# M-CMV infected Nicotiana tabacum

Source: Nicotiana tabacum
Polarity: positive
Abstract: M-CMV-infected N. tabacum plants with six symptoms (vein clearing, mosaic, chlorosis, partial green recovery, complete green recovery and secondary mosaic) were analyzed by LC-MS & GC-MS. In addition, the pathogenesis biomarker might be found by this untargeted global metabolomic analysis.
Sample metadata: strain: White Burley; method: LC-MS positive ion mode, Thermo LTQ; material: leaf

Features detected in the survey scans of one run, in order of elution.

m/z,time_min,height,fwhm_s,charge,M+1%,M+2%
92.0,3.99,1.1e4,6,-,-,-
303.3,3.99,5.3e4,3,-,-,-
320.1,3.99,4.4e4,2,-,-,-
777.4,3.99,3.5e4,2,1,41,-
624.4,3.99,2.9e4,2,-,-,-
603.2,3.99,2.8e4,3,-,-,-
318.3,3.99,2.5e4,2,-,-,-
602.4,3.99,2.4e4,3,-,-,-
604.3,3.99,2.3e4,3,1,40,-
605.1,3.99,1.5e4,3,-,-,-
401.4,3.99,1.0e4,4,-,-,-
404.3,3.99,9.8e3,3,-,-,-
457.3,4.00,2.8e4,2,-,-,-
299.3,4.00,1.7e4,3,-,-,-
262.2,4.00,1.1e4,6,-,-,-
387.2,4.00,1.0e4,3,-,-,-
195.1,4.01,5.3e4,5,-,-,-
190.2,4.01,4.6e4,4,-,-,-
323.3,4.01,2.1e4,4,-,-,-
825.4,4.01,9.4e3,7,1,70,-
242.2,4.02,4.3e4,2,-,-,-
172.1,4.02,3.9e4,3,-,-,-
227.2,4.02,3.7e4,3,-,-,-
169.1,4.02,3.4e4,24,-,-,-
173.1,4.02,3.2e4,3,-,-,-
222.1,4.02,2.5e4,3,-,-,-
511.5,4.02,1.9e4,4,1,33,-
700.3,4.02,1.4e4,3,-,-,-
413.4,4.03,5.5e4,2,-,-,-
224.1,4.03,3.8e4,2,-,-,-
408.2,4.03,2.5e4,2,-,-,-
366.3,4.03,2.0e4,2,-,-,-
223.2,4.03,1.8e4,25,-,-,-
226.2,4.03,1.7e4,3,-,-,-
331.3,4.03,1.5e4,3,-,-,-
345.4,4.03,1.4e4,5,-,-,-
449.3,4.03,1.0e4,2,-,-,-
346.1,4.03,5.4e4,2,1,20,-
225.2,4.03,3.8e4,2,-,-,-
247.2,4.03,2.3e4,2,-,-,-
